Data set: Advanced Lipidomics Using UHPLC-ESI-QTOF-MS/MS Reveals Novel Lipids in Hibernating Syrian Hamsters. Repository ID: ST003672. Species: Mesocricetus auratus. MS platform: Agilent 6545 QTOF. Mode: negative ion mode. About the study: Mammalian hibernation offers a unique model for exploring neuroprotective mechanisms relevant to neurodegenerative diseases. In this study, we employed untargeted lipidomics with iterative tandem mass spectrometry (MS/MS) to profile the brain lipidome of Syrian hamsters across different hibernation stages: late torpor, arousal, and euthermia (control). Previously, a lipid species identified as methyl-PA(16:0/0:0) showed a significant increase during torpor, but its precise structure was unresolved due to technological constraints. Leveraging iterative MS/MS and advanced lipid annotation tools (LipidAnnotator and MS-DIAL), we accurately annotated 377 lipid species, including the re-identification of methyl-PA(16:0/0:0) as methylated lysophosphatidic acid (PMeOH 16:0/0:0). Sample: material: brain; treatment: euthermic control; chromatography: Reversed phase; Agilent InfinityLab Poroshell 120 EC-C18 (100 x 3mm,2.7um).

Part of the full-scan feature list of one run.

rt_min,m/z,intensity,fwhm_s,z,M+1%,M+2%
0.76,266.005,1.2e3,3,-,-,-
0.76,266.089,1.2e3,3,-,-,-
0.76,142.998,1.1e3,6,-,-,-
0.76,108.902,1.1e3,2,-,-,-
0.76,230.986,1.1e3,5,-,-,-
0.76,230.064,1.1e3,6,-,-,-
0.76,268.102,9.9e2,2,-,-,-
0.76,500.976,9.8e2,2,-,-,-
0.76,387.026,9.7e2,2,-,-,-
0.76,196.059,9.3e2,4,-,-,-
0.77,273.049,4.2e3,3,-,-,-
0.77,320.997,3.6e3,2,-,-,-
0.77,243.039,2.8e3,2,-,-,-
0.77,258.050,2.8e3,3,-,-,-
0.77,325.126,2.6e3,5,-,-,-
0.77,336.971,2.5e3,3,-,-,-
0.77,263.096,2.4e3,3,-,-,-
0.77,418.974,2.4e3,3,-,-,-
0.77,238.994,2.3e3,3,-,-,-
0.77,314.087,2.2e3,3,-,-,-
0.77,311.181,2.2e3,3,-,-,-
0.77,131.045,2.2e3,9,-,-,-
0.77,434.948,2.0e3,2,-,-,-
0.77,338.193,2.0e3,3,-,-,-
0.77,307.122,1.8e3,2,-,-,-
0.77,297.166,1.5e3,5,-,-,-
0.77,355.137,1.5e3,5,-,-,-
0.77,217.031,1.5e3,3,-,-,-
0.77,281.171,1.3e3,2,-,-,-
0.77,412.155,1.2e3,3,-,-,-
0.77,326.110,1.2e3,3,-,-,-
0.77,216.028,1.2e3,3,-,-,-
0.77,308.032,1.1e3,2,-,-,-
0.77,428.276,1.1e3,9,-,-,-
0.77,317.100,9.1e2,2,-,-,-
0.78,164.039,6.5e3,5,-,-,-
0.78,107.036,4.7e3,3,-,-,-
0.78,246.038,2.4e3,4,-,-,-
0.78,209.105,2.4e3,2,-,-,-
0.78,232.023,1.8e3,5,-,-,-
0.78,204.123,1.4e3,4,-,-,-
0.78,352.946,1.3e3,2,-,-,-
0.78,347.135,1.2e3,4,-,-,-
0.78,366.152,1.1e3,4,-,-,-
0.78,132.066,1.1e3,6,-,-,-
0.78,113.059,1.0e3,6,-,-,-
0.79,329.087,1.7e3,4,-,-,-
0.79,189.057,1.4e3,2,-,-,-
0.79,385.150,1.4e3,4,-,-,-
0.79,280.982,1.2e3,6,-,-,-
0.79,339.142,1.0e3,5,-,-,-
0.79,277.073,9.8e2,6,-,-,-
0.79,323.218,9.5e2,2,-,-,-
0.79,295.045,9.5e2,2,-,-,-
0.79,175.097,9.0e2,3,-,-,-
0.79,212.090,3.1e3,3,-,-,-
0.79,228.064,2.5e3,3,-,-,-
0.79,396.127,2.5e3,5,-,-,-
0.79,169.986,1.9e3,6,-,-,-
0.79,302.075,1.8e3,3,-,-,-
0.79,314.111,1.6e3,3,-,-,-
0.79,267.963,1.3e3,5,-,-,-
0.79,153.055,1.2e3,10,-,-,-
0.79,253.107,1.1e3,6,-,-,-
0.79,353.206,1.1e3,3,-,-,-
0.79,351.176,9.7e2,3,-,-,-
0.80,115.020,5.5e3,3,-,-,-
0.80,169.086,3.3e3,5,-,-,-
0.80,159.102,2.3e3,4,-,-,-
0.80,258.074,2.0e3,5,-,-,-
0.80,203.083,1.9e3,3,-,-,-
0.80,344.135,1.8e3,4,-,-,-
0.80,221.082,1.4e3,6,-,-,-
0.80,123.045,1.2e3,9,-,-,-
0.80,297.134,1.1e3,8,-,-,-
0.80,246.074,1.1e3,3,-,-,-
0.80,195.065,9.8e2,5,-,-,-
0.80,251.093,9.8e2,7,-,-,-
0.80,261.049,9.4e2,3,-,-,-
0.80,169.123,9.4e2,5,-,-,-
0.81,171.102,7.6e3,4,1,9,-
0.81,365.196,7.2e3,4,1,28,-
0.81,125.097,3.3e3,4,-,-,-
0.81,147.045,3.2e3,4,-,-,-
0.81,165.055,2.4e3,3,-,-,-
0.81,127.113,2.4e3,3,-,-,-
0.81,235.097,2.4e3,4,-,-,-
0.81,399.201,2.2e3,4,-,-,-
0.81,451.329,2.0e3,13,-,-,-
0.81,137.023,1.9e3,3,-,-,-
0.81,137.060,1.9e3,7,-,-,-
0.81,151.113,1.9e3,4,-,-,-
0.81,288.060,1.8e3,6,-,-,-
0.81,310.150,1.8e3,5,-,-,-
0.81,205.051,1.7e3,4,-,-,-
0.81,262.049,1.7e3,3,-,-,-
0.81,276.067,1.7e3,4,-,-,-
0.81,295.118,1.6e3,6,-,-,-
0.81,139.040,1.6e3,5,-,-,-
0.81,167.071,1.6e3,6,-,-,-
0.81,277.110,1.5e3,5,-,-,-
0.81,233.118,1.4e3,5,-,-,-
0.81,151.075,1.4e3,5,-,-,-
0.81,292.059,1.2e3,6,-,-,-
0.81,103.056,1.2e3,3,-,-,-
0.81,330.979,1.1e3,4,-,-,-
0.81,193.087,1.1e3,6,-,-,-
0.81,213.112,1.0e3,5,-,-,-
0.81,171.066,9.9e2,10,-,-,-
0.81,217.120,9.7e2,2,-,-,-
0.81,211.097,9.6e2,10,-,-,-
0.81,367.139,9.2e2,3,-,-,-
0.82,195.102,4.5e3,3,-,-,-
0.82,383.207,3.8e3,4,1,27,-
0.82,228.124,3.8e3,3,-,-,-
0.82,201.113,3.3e3,3,-,-,-
0.82,144.045,3.1e3,5,-,-,-
0.82,363.180,2.2e3,5,-,-,-
0.82,197.118,2.1e3,9,-,-,-
0.82,200.129,2.1e3,6,-,-,-
0.82,405.190,1.9e3,6,-,-,-
0.82,403.174,1.8e3,7,-,-,-
0.82,387.181,1.5e3,4,-,-,-
0.82,267.124,1.3e3,7,-,-,-
0.82,109.065,1.3e3,4,-,-,-
0.82,123.081,1.3e3,8,-,-,-
0.82,495.223,1.2e3,5,-,-,-
0.82,205.086,1.1e3,5,-,-,-
0.82,419.169,1.1e3,6,-,-,-
0.82,513.235,1.1e3,5,-,-,-
0.82,121.065,1.1e3,5,-,-,-
0.82,209.082,1.1e3,5,-,-,-
0.82,385.221,1.1e3,7,-,-,-
0.82,237.113,1.0e3,4,-,-,-
0.82,511.218,9.7e2,8,-,-,-
0.82,298.137,9.2e2,3,-,-,-
0.83,213.055,3.0e3,3,-,-,-
0.83,347.185,2.7e3,8,1,25,-
0.83,253.082,2.6e3,3,-,-,-
0.83,393.228,2.4e3,6,-,-,-
0.83,389.195,1.9e3,6,-,-,-
0.83,115.076,1.8e3,6,-,-,-
0.83,407.206,1.7e3,5,-,-,-
0.83,279.124,1.6e3,6,-,-,-
0.83,433.186,1.4e3,3,-,-,-
0.83,435.202,1.4e3,4,-,-,-
0.83,417.191,1.3e3,3,-,-,-
0.83,272.085,1.3e3,8,-,-,-
0.83,109.029,1.2e3,8,-,-,-
0.83,251.128,1.2e3,6,-,-,-
0.83,223.097,1.2e3,9,-,-,-
0.83,237.112,1.1e3,10,-,-,-
0.83,269.033,1.1e3,7,-,-,-
0.83,427.232,9.9e2,6,-,-,-
0.83,195.046,9.9e2,3,-,-,-
0.83,562.242,9.2e2,4,-,-,-
0.83,203.107,9.2e2,3,-,-,-
0.83,525.235,9.0e2,5,-,-,-
0.84,173.117,4.7e3,4,-,-,-
0.84,369.228,3.0e3,7,1,30,-
0.84,121.029,2.9e3,4,-,-,-
0.84,249.112,2.2e3,4,-,-,-
0.84,227.129,1.8e3,7,-,-,-
0.84,240.070,1.4e3,2,-,-,-
0.84,163.075,1.4e3,6,-,-,-
0.84,105.038,1.3e3,8,-,-,-
0.84,411.238,1.3e3,7,-,-,-
0.84,215.128,1.3e3,4,-,-,-
0.84,479.227,1.3e3,7,1,44,-
0.84,419.202,1.2e3,4,-,-,-
0.84,409.222,1.2e3,6,-,-,-
0.84,345.167,1.2e3,5,-,-,-
0.84,451.197,1.1e3,4,-,-,-
0.84,228.160,1.1e3,2,-,-,-
0.84,371.180,9.8e2,4,-,-,-
0.84,249.026,9.8e2,5,-,-,-
0.84,453.212,9.7e2,7,-,-,-
0.84,415.180,9.1e2,3,-,-,-
0.84,185.118,5.0e3,3,-,-,-
0.84,377.232,2.8e3,8,1,31,-
0.84,263.129,1.7e3,4,-,-,-
0.84,564.258,1.5e3,5,1,42,-
0.84,267.159,1.2e3,6,-,-,-
0.84,588.259,1.1e3,5,-,-,-
0.84,241.073,1.1e3,4,-,-,-
0.84,497.239,1.1e3,6,-,-,-
0.84,139.113,1.1e3,4,-,-,-
0.84,357.155,1.0e3,5,-,-,-
0.84,299.150,9.2e2,5,-,-,-
0.84,245.139,9.1e2,9,-,-,-
0.85,353.232,4.7e3,6,-,-,-
0.85,307.141,3.2e3,3,-,-,-
0.85,229.144,3.2e3,3,-,-,-
0.85,265.145,1.7e3,6,-,-,-
0.85,437.217,1.2e3,6,-,-,-
0.85,235.134,1.1e3,7,-,-,-
0.85,158.975,1.1e3,11,-,-,-
0.85,127.076,9.0e2,11,-,-,-
0.86,375.217,5.0e3,6,1,35,-
0.86,391.212,4.8e3,5,1,25,-
0.86,219.102,3.0e3,3,-,-,-
0.86,177.091,2.3e3,5,-,-,-
0.86,209.117,2.0e3,8,-,-,-
0.86,179.107,1.9e3,8,-,-,-
0.86,168.042,1.8e3,14,-,-,-
0.86,149.060,1.4e3,7,-,-,-
0.86,548.263,1.3e3,8,-,-,-
0.86,101.934,1.3e3,7,-,-,-
0.86,411.201,1.3e3,8,-,-,-
0.86,199.133,1.1e3,8,-,-,-
0.86,487.253,1.1e3,4,-,-,-
0.86,481.243,1.0e3,5,-,-,-
0.86,343.212,9.2e2,5,-,-,-
0.87,359.222,5.7e3,9,1,32,-
0.87,349.202,5.6e3,5,1,25,-
0.87,368.059,5.4e3,2,-,-,-
0.87,165.040,5.0e3,12,-,-,-
0.87,214.145,3.8e3,3,-,-,-
0.87,129.092,1.7e3,8,-,-,-
0.87,352.064,1.6e3,2,-,-,-
0.87,168.103,1.6e3,2,-,-,-
0.87,413.217,1.5e3,7,-,-,-
0.87,195.051,1.5e3,10,-,-,-
0.87,397.222,1.3e3,5,-,-,-
0.87,111.081,1.2e3,3,-,-,-
0.87,191.108,1.2e3,7,-,-,-
0.87,256.157,1.0e3,3,-,-,-
0.87,165.091,1.0e3,5,-,-,-
0.87,359.172,9.5e2,4,-,-,-
0.87,449.192,9.4e2,2,-,-,-
0.87,503.250,9.3e2,3,-,-,-
0.88,108.020,4.5e3,11,-,-,-
0.88,187.133,3.7e3,2,1,17,-
0.88,221.118,2.3e3,7,-,-,-
0.88,329.163,2.0e3,3,-,-,-
0.88,374.219,1.8e3,12,-,-,-
0.88,487.305,1.7e3,10,1,35,44
0.88,241.145,1.4e3,5,-,-,-
0.88,343.176,1.2e3,3,-,-,-
0.88,141.092,1.2e3,7,-,-,-
0.88,354.236,1.0e3,5,-,-,-
0.88,325.200,1.0e3,4,-,-,-
0.88,452.236,9.0e2,8,-,-,-
0.89,367.212,7.3e3,6,1,27,-
0.89,165.978,2.7e3,2,-,-,-
0.89,287.151,2.6e3,3,-,-,-
0.89,221.154,1.6e3,3,-,-,-
0.89,231.160,1.6e3,2,-,-,-
0.89,242.176,1.6e3,3,-,-,-
0.89,223.133,1.6e3,7,-,-,-
0.89,281.139,1.3e3,8,-,-,-
0.89,457.243,1.3e3,9,-,-,-
0.89,155.107,1.1e3,8,-,-,-
0.89,473.238,1.1e3,10,-,-,-
0.89,341.159,1.0e3,8,-,-,-
0.89,165.128,9.0e2,7,-,-,-
0.89,207.102,2.8e3,4,1,22,-
0.89,225.113,2.2e3,4,-,-,-
0.89,183.102,2.1e3,8,-,-,-
0.89,303.145,1.6e3,3,-,-,-
0.89,181.123,1.4e3,5,-,-,-
0.89,236.104,1.4e3,2,-,-,-
0.89,253.144,1.1e3,7,-,-,-
0.89,168.028,9.3e2,16,-,-,-
0.90,211.134,4.8e3,3,1,17,-
0.90,153.092,2.8e3,3,-,-,-
0.90,307.190,2.0e3,4,-,-,-
0.90,167.143,1.6e3,2,-,-,-
0.91,165.054,3.4e3,2,-,-,-
0.91,329.233,3.0e3,12,1,30,-
0.91,395.207,2.2e3,10,-,-,-
0.91,186.113,1.3e3,3,-,-,-
0.91,315.195,1.1e3,5,-,-,-
0.91,131.035,1.1e3,11,-,-,-
0.91,355.191,9.8e2,9,-,-,-
0.92,213.055,4.0e3,5,1,20,-
0.92,381.228,3.7e3,4,1,20,-
0.92,167.107,2.3e3,3,-,-,-
0.92,219.138,1.8e3,7,-,-,-
0.92,247.133,1.5e3,8,-,-,-
0.92,213.149,1.5e3,5,-,-,-
0.92,239.128,1.4e3,4,-,-,-
0.92,345.227,1.0e3,10,-,-,-
0.93,154.062,5.8e3,16,1,11,-
0.93,409.108,2.3e3,3,1,38,-
0.93,237.149,2.1e3,5,-,-,-
0.93,289.180,1.3e3,3,-,-,-
0.93,197.060,1.2e3,2,-,-,-
0.93,455.228,1.1e3,11,-,-,-
0.93,401.240,9.3e2,16,-,-,-
0.94,143.107,2.9e3,3,-,-,-
0.94,377.197,2.1e3,6,-,-,-
0.94,152.034,1.9e3,3,-,-,-
0.94,395.243,1.5e3,13,-,-,-
0.94,317.081,1.2e3,2,-,-,-
0.94,441.249,1.9e3,7,1,38,-
0.95,311.222,7.9e3,6,-,-,-
0.95,331.191,3.0e3,7,-,-,-
0.95,327.217,1.7e3,7,-,-,-
0.95,131.082,1.5e3,23,-,-,-
0.95,215.051,1.0e3,2,-,-,-
0.95,297.206,9.2e2,10,-,-,-
0.96,379.248,1.8e3,8,1,36,-
0.96,439.233,1.6e3,8,1,44,-
0.96,363.253,1.4e3,5,1,33,-
0.96,181.086,1.3e3,3,-,-,-
0.96,134.018,1.2e3,13,-,-,-
0.97,443.264,1.0e3,9,-,-,-
0.98,333.207,6.8e3,7,1,26,-
0.98,277.182,3.5e3,4,1,22,-
0.98,312.225,1.5e3,6,-,-,-
0.98,205.123,1.2e3,4,-,-,-
0.98,431.184,1.1e3,7,-,-,-
0.98,166.050,1.0e3,5,-,-,-
0.99,357.207,2.5e3,10,-,-,-
0.99,373.201,2.2e3,3,-,-,-
0.99,379.211,2.0e3,7,1,26,-
0.99,361.237,1.7e3,6,1,37,-
0.99,249.149,1.7e3,6,-,-,-
0.99,337.237,1.6e3,6,-,-,-
0.99,341.268,1.2e3,3,-,-,-
0.99,299.222,1.2e3,8,-,-,-
0.99,253.180,9.8e2,3,-,-,-
0.99,255.197,9.4e2,7,-,-,-
0.99,269.212,3.8e3,11,1,24,-
1.00,425.254,1.5e3,3,-,-,-
1.00,363.217,1.2e3,3,-,-,-
1.03,514.324,1.1e3,15,-,-,-
1.04,173.104,2.6e3,18,-,-,-
1.04,145.098,1.4e3,33,-,-,-
1.06,267.196,1.9e3,12,-,-,-
1.10,298.931,1.2e3,27,-,-,-
1.10,271.227,1.1e3,5,-,-,-
1.11,171.138,6.9e3,3,1,8,-
1.12,341.212,7.4e3,6,1,31,-
1.12,423.239,1.5e3,5,-,-,-
1.12,325.216,1.3e3,8,-,-,-
1.13,359.222,3.1e3,6,-,-,-
1.13,315.253,1.1e3,10,-,-,-
1.13,194.082,1.1e3,10,-,-,-
1.13,389.231,9.5e2,9,-,-,-
1.13,207.139,9.4e2,22,-,-,-
1.14,299.222,1.2e3,10,1,26,-
1.14,283.228,5.6e3,3,1,17,-
1.14,281.212,2.9e3,9,-,-,-
1.14,289.087,2.6e3,3,1,29,-
1.14,445.295,1.2e3,4,1,32,-
1.16,161.006,3.0e3,45,-,-,-
1.16,216.928,9.7e2,37,-,-,-
1.18,301.217,2.7e3,3,1,28,-
1.18,365.232,1.2e3,4,1,32,-
1.18,219.139,1.1e3,6,-,-,-
1.22,494.289,1.9e3,5,1,33,-
1.22,510.283,1.4e3,8,-,-,-
1.24,265.147,7.3e3,3,1,15,5
1.24,167.107,1.5e3,3,-,-,-
1.27,185.154,2.6e3,4,-,-,-
1.27,243.196,9.6e2,5,-,-,-
1.27,159.010,9.2e2,37,-,-,-
1.29,208.098,3.2e3,3,1,13,-
1.31,335.222,3.7e3,3,1,23,-
1.31,403.270,1.0e3,8,-,-,-
1.34,321.240,2.2e3,9,1,23,-
1.34,389.255,1.4e3,3,-,-,-
1.36,379.246,1.2e3,3,-,-,-
1.40,309.173,4.2e3,3,1,23,-
1.41,267.196,1.0e3,3,-,-,-
1.44,347.258,4.8e3,14,1,31,-
1.44,311.168,3.9e3,11,-,-,-
1.45,415.271,3.6e3,4,1,28,-
1.45,345.243,3.3e3,6,1,28,-
1.46,301.218,1.8e3,4,1,28,-
1.47,323.259,1.5e3,5,1,30,-
1.48,271.228,1.3e3,4,-,-,-
1.49,250.144,1.7e3,3,-,-,-
1.49,357.207,1.4e3,4,1,36,-
1.49,353.200,2.3e3,4,1,22,-
1.51,343.228,7.8e3,4,1,26,-
1.51,216.978,1.2e3,33,-,-,-
1.52,178.972,1.0e3,63,-,-,-
1.54,445.296,3.7e3,3,1,31,17
1.54,257.212,1.4e3,4,-,-,-
1.55,397.226,1.3e3,4,-,-,-
1.55,619.288,9.0e2,3,-,-,-
1.56,269.212,3.9e3,3,1,20,-
1.61,419.243,1.1e3,5,-,-,-
1.64,568.267,6.0e3,4,1,34,8
1.64,590.249,1.3e3,3,1,25,-
1.64,124.966,2.2e3,80,-,-,-
1.64,362.290,1.1e3,4,-,-,-
1.65,619.288,3.3e3,4,1,30,-
1.67,225.186,7.1e3,4,1,14,-
1.68,433.316,3.3e3,8,1,26,-
1.70,555.272,2.4e3,4,1,37,-
1.70,341.269,1.2e3,9,-,-,-
1.70,226.163,1.2e3,35,-,-,-
1.71,283.228,2.5e3,6,1,21,-
1.71,269.212,2.4e3,4,1,25,-
1.72,431.301,6.3e3,5,1,30,-
1.72,410.237,1.5e3,3,1,33,-
